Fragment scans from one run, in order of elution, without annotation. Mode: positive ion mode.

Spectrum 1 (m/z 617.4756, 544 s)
over 50%:
137.0554,189.1133,253.1947,270.1982,281.2227,361.1960,383.3749,392.1592,393.3501,411.3613,427.3796,429.3743,600.4803,601.4917,614.5432,615.4589,615.4907
15 to 50%:
334.3380

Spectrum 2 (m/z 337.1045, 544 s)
over 50%:
337.1051
15 to 50%:
151.0939,179.1477,190.9091,216.8662,260.8659,276.1584,295.1664,335.1855,335.2292
up to 15%:
316.8984

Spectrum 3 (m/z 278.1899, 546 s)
over 50%:
105.0723,278.1923
15 to 50%:
90.9771,91.0529,115.0578,143.0851,151.1109,153.0722,178.0769,189.0676,191.1096,193.1044,205.0007,205.2428,218.1110,228.8996,234.1335,237.9042

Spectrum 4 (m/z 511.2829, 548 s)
over 50%:
142.9379
15 to 50%:
160.9470,175.1104,214.1610,251.2532,401.2981,511.2850
up to 15%:
130.9597,144.9485,159.1200,209.0886,238.2542,268.8407,396.3672,432.7547,465.3681,494.4472,508.5682

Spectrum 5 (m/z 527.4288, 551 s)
over 50%:
527.4282
up to 15%:
109.0794,113.1318,142.9382,158.9172,190.9090,239.2368,342.7688,391.8126,424.3547,434.0743,440.2300,506.4398,508.3165,511.2861,521.3450,525.3760,525.4186

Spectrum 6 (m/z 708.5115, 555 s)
over 50%:
421.2848,439.2052,495.2680,496.2723,663.4489,664.4594,708.5134
15 to 50%:
115.0407,260.8335,308.1302,328.0788,329.1888,331.2515,374.1936,393.1910,552.3183,643.4329,705.4952

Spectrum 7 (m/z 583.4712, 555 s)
over 50%:
87.9536,540.3271,566.5147,567.5117
15 to 50%:
82.9465,207.1696,249.1492,262.2499,263.2417,272.1949,282.2869,300.2218,355.2018,405.7981,471.0670,497.2751,548.4937,549.4617

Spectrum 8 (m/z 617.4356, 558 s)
over 50%:
617.4352
15 to 50%:
421.3911,614.4985,615.4352
up to 15%:
157.1250,173.0800,184.1336,234.1112,268.1466,270.8880,313.2426,327.2513,333.1680,363.2082,410.4005,412.3602,472.2242,491.3484

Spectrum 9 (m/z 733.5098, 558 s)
over 50%:
133.0862,164.9218,171.1369,172.1450,195.0986,369.3411,388.0403,663.4442,730.5172,731.4055,731.5152,731.5528,733.4994
15 to 50%:
184.8854,239.0063,283.2364,361.2445,685.4730

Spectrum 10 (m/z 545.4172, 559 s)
over 50%:
261.1482,545.4159
15 to 50%:
96.0577,99.0777,148.9414,177.1417,185.8966,186.1244,197.7706,222.1588,233.1146,261.2030,263.1214,324.3699,420.1270,524.8896,543.3910,543.8995

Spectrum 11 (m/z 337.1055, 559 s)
over 50%:
337.1064
15 to 50%:
101.0644,158.9694,168.0434,190.9091,209.0654,273.9460,319.1921,335.1837
up to 15%:
304.0749

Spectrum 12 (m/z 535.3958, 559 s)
over 50%:
262.2499,280.2623,535.3956
15 to 50%:
101.0743,173.1350,199.1232,208.9131,235.1466,238.1405,248.2401,255.2581,256.2595,309.8426,379.3064,487.8954,519.4702,532.3871,533.3779

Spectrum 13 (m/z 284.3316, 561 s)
over 50%:
284.3307
15 to 50%:
125.0959,149.1355,175.1445,217.0272,246.9076,251.9151,261.8917,279.9106
up to 15%:
151.1598,184.7924,215.8953,216.9159,240.8632,243.8831,244.9436,276.1847,277.9053

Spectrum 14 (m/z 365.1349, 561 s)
over 50%:
80.9472,98.9847,134.9595,157.9734,173.1559,175.9794,177.1523,199.0090,205.8585,226.9489,327.1039,349.1917,365.1359
15 to 50%:
95.0898,158.9117,233.9075,298.8664,348.1709

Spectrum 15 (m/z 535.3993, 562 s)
over 50%:
535.3962
15 to 50%:
133.0839,135.0750,163.1117,184.8897,211.2094,279.1628,282.2820,284.8098,298.8629,352.8007,383.2152,407.2172,460.2655,471.0801,489.3587,533.3740,533.4366

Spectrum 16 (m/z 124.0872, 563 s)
over 50%:
124.0866
up to 15%:
105.0928

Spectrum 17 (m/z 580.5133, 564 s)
over 50%:
563.4857,578.4045,578.4359
15 to 50%:
97.1028,117.0943,119.0843,142.1095,164.9244,183.1342,233.1632,243.1765,255.2658,296.0276,308.7204,314.3061,348.2786,379.2600,577.4045

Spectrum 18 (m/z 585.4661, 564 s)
over 50%:
585.4701
15 to 50%:
411.3636,412.3652
up to 15%:
131.0484,133.0885,156.9805,174.1593,176.1351,185.1300,279.2624,302.1644,303.1570,397.3487,413.3639,449.4037,489.4730,582.4460,583.4522

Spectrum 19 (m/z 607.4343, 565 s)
over 50%:
607.4338
up to 15%:
116.0494,176.1483,183.1745,197.0869,198.1398,243.1765,283.2542,289.1689,295.9113,317.1921,395.3622,413.3741,463.2601,603.9394,604.3157,605.4423,605.4613

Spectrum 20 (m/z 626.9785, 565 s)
over 50%:
115.1116,117.0912,173.1547,411.3640,446.7148,624.4654,626.9806
15 to 50%:
118.0971,143.1042,209.1229,214.1555,232.1868,242.1453,243.1742,272.7004,307.2411,317.1779,624.9505

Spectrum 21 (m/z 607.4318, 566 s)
over 50%:
605.4305,607.4286
15 to 50%:
221.1404,222.1259,307.1954,310.9594,326.3022,347.7997,413.3667,604.4168
up to 15%:
105.0723,190.9116,197.0693,286.2518,317.1953,320.1549,567.4512,604.8672

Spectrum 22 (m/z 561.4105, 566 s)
over 50%:
561.4118
up to 15%:
95.9582,188.1038,190.0227,190.9088,231.1305,263.1759,264.2800,281.2656,282.2967,292.2733,298.2992,333.2152,398.7962,421.8804,544.5002,558.5410,559.5516

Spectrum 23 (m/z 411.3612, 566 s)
over 50%:
411.3614
15 to 50%:
101.0602,107.9651,109.1021,121.1015,151.1498,171.9753,208.9215,209.1284,215.1595,261.0838,280.8190,298.3438,339.2993,366.9796,371.1653,374.7126,395.3681

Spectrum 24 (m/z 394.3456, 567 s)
over 50%:
394.3463
15 to 50%:
226.9520
up to 15%:
90.9789,109.1021,131.0823,132.9874,135.0818,156.9429,158.9592,184.8805,236.1381,251.1647,270.1913,282.1631,284.8140,301.0454,322.2479,340.8756

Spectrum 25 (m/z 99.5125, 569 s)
over 50%:
88.0003,89.0027,97.0089,99.5125

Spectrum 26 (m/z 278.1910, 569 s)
over 50%:
278.1927
15 to 50%:
80.9454,91.0568,177.1021,191.0959,192.0893,193.0963,204.0939,219.1380,233.1284,234.1387,239.0925
up to 15%:
195.8241

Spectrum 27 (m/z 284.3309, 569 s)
over 50%:
284.3311
15 to 50%:
98.9630,118.8827,158.9644,189.1115,210.8831,216.9218,227.1167,233.9002,238.0669,238.8773,245.1086,261.8943,261.9265,266.1484,268.3062
up to 15%:
186.8846,240.2343

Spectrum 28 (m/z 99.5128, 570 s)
over 50%:
90.5075,97.8448

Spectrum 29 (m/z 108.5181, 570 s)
over 50%:
99.5115
up to 15%:
94.2060

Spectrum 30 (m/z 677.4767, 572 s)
over 50%:
675.4921,677.4681
15 to 50%:
109.1001,133.1205,166.1289,255.2244,256.2441,267.1197,283.2663,383.3629,399.3127,443.8787,488.3782,498.7746,507.3622,559.2933,663.4756,673.9823

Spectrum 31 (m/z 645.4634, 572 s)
over 50%:
645.4664
15 to 50%:
109.1022,167.0347,209.0797,233.1752,299.7432,306.8159,350.0502,354.1647,394.8285,395.3684,542.8576,563.4476,594.5276,597.5463,643.4357,643.5146,643.9271

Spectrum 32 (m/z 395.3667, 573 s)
over 50%:
80.9471,131.0825,135.1120,147.1104,159.1159,226.9557,255.2103,257.2246,259.2499,302.2507,304.2724,315.3007,322.2537,349.2334,375.2596,395.3699
15 to 50%:
163.1523,291.1125

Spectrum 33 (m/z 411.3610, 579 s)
over 50%:
411.3617
up to 15%:
131.0847,137.1205,187.1481,190.9062,205.2456,217.1999,226.9608,295.0568,297.2771,298.2685,298.8009,321.8683,353.3235,366.4089,392.2849,402.1541,409.2132

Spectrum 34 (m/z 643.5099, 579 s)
over 50%:
643.5108
up to 15%:
98.9847,121.1015,140.0622,163.1522,177.1654,233.0764,234.0939,271.1825,338.8529,360.7836,361.2066,414.8342,514.7008,575.4304,606.4479,640.4500,641.4807

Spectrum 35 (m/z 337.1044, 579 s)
over 50%:
337.1042
15 to 50%:
84.9390,137.9668,170.0413,190.9035,190.9447,246.0617,248.8888,276.8722,335.1888

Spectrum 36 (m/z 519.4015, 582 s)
over 50%:
263.1607,519.4023
up to 15%:
88.9764,198.9745,208.9130,216.0734,237.2148,237.9042,258.8180,263.2068,270.3088,271.3299,286.0402,291.7335,450.9051,463.9148,475.4046,507.3578

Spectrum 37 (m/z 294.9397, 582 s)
over 50%:
226.9520
15 to 50%:
135.1143,158.9653,158.9894,195.0958,207.0896,256.9218

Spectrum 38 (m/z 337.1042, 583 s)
over 50%:
337.1035
15 to 50%:
107.9672,177.0569,231.2364,248.0771,269.8680
up to 15%:
317.1281,334.9449

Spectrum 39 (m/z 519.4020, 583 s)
over 50%:
263.1645,519.3963
15 to 50%:
107.9672,163.9123,184.8937,190.9019,216.9203,219.0318,226.9524,263.1986,264.1678,266.8523,301.9913,384.7458,456.6726,464.6727,473.3520,510.9012

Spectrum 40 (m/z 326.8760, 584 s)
over 50%:
90.9790,158.9637
15 to 50%:
115.9680,173.1349,203.8950,261.8958,279.9057,280.9054,304.9177,309.2898,325.1687
up to 15%:
184.8896,210.8859,269.9105,293.2055,311.2858,325.2153,325.2476

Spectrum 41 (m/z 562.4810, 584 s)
over 50%:
562.4839
15 to 50%:
90.9752,147.0140,158.9643,190.0173,226.9571,265.1794,347.8036,395.3699,428.7931
up to 15%:
199.1708,310.3115,312.9470,346.8080,347.2625,436.4217,559.5082,560.3945

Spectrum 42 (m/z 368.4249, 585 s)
over 50%:
368.4244
15 to 50%:
82.9428,132.9921,184.9842,213.1669,366.1692
up to 15%:
107.9673,184.8869,298.8662,309.1709,320.8705,322.2073,324.8139,324.8461,327.7080,343.2658

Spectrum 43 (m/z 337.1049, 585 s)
over 50%:
337.1032
15 to 50%:
151.1012,184.9006,188.9694,190.9064,206.8896,207.8830,226.9521,250.8783,258.9654,269.9892,300.1120,326.8453

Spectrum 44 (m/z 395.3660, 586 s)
over 50%:
81.0689,90.9772,107.0913,113.1298,149.1398,226.9101,395.3663
15 to 50%:
95.0822,97.1128,147.1191,158.9595,161.0289,189.1963,193.8900,226.9505,347.1852,350.2961,377.3192

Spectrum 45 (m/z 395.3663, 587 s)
over 50%:
395.3662
15 to 50%:
117.0710,135.0034,145.1039,158.9628,159.1124,162.1433,187.1510,200.0838,214.1579,215.1803,226.9504,227.2036,253.0997,266.9793,275.3364,320.3261,379.3103

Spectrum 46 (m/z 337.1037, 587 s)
over 50%:
123.0830,337.1032
15 to 50%:
151.1036,190.9009,207.0639,227.9593,251.1963,268.8568,319.2845,334.0981
up to 15%:
168.0332,247.1389

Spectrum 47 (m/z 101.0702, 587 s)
over 50%:
101.0703
15 to 50%:
98.5047

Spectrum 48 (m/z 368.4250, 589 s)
over 50%:
368.4241
15 to 50%:
184.8872,253.0615
up to 15%:
101.0083,149.1354,163.1470,185.8856,186.8870,226.9517,252.8692,274.9172,321.8646,324.3159,334.6793,350.1951,350.7906,366.1423,366.4086

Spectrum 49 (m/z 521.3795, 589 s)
over 50%:
95.0141,158.9617,164.9217,184.8857,208.9186,216.9229,218.9317,238.9262,286.6892,309.1288,352.8974,382.3241,480.5239,485.3513,487.3768,506.4444,518.3873,518.5412

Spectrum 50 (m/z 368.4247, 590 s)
over 50%:
368.4267
up to 15%:
134.1087,184.8869,185.0816,210.8801,234.8692,245.0835,252.8783,254.9151,276.1516,281.2125,285.0190,298.8560,299.0038,321.9184

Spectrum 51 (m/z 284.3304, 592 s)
over 50%:
284.3319
15 to 50%:
80.9502,85.1004,109.0732,136.0889,183.1745,216.9159,233.8952,235.8971,261.8972,279.9135
up to 15%:
148.9365,249.8872,250.0004

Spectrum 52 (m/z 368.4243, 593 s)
over 50%:
368.4266
15 to 50%:
184.8900
up to 15%:
121.0360,150.1278,161.0340,200.9509,226.9520,230.1497,239.1448,243.8529,248.7761,252.8748,253.8753,320.8780,324.0121,324.7820,339.0289,351.4207

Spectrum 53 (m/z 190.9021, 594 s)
over 50%:
138.9587
15 to 50%:
185.1223

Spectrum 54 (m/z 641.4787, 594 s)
over 50%:
641.4707
15 to 50%:
133.0862,203.1322,226.9564,227.0328,256.9219,273.1405,289.9977,300.8837,363.9360,371.1467,385.2376,391.3092,391.3564,540.1703,575.3544,607.9668,622.4979

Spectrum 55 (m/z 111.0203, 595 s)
over 50%:
88.0095,97.0099,100.0197,109.0165,111.0209

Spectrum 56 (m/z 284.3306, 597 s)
over 50%:
261.8954,284.3292
15 to 50%:
152.9590,158.8941,187.1155,189.1414,201.0662,219.8741,226.8949,238.8771,241.8834,244.8724,244.9279,256.8895,259.8949,259.9449,260.8847,266.8946

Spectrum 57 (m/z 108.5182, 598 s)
over 50%:
98.0141
15 to 50%:
83.9434,86.0069,88.0002,89.0064,89.9504,90.9476,95.0162,96.9932,97.0128,100.0134,106.0098
up to 15%:
89.9654,90.0881,91.0302,98.9629

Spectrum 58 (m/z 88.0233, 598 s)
over 50%:
74.9352,77.0007,79.0181,83.9999,88.0252
15 to 50%:
78.9969

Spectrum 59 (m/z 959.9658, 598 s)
over 50%:
959.9667
15 to 50%:
184.8869,194.1002,203.9092,250.9473,266.9272,268.9479,277.8953,392.8481,505.7426,576.7379,794.6627,835.5466,852.0154,892.8392
up to 15%:
136.0749,352.8229,529.7237

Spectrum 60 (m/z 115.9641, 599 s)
over 50%:
115.9623
15 to 50%:
97.9903,101.0223,102.1263,105.0234

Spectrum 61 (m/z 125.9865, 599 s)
over 50%:
84.9586,89.9390,107.9489,114.0217,124.0510
15 to 50%:
75.9437,80.0037,91.0529,93.9592,102.9678,103.0303,103.9546,107.0027,108.9569,111.9466,111.9977,113.8455,118.9433

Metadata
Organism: Homo sapiens
Acquired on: maXis
Extract: ethanol-water (1:1)
Method: C18 reverse phase, ESI positive, maXis
Material: skin swab
Clinical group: healthy
Project: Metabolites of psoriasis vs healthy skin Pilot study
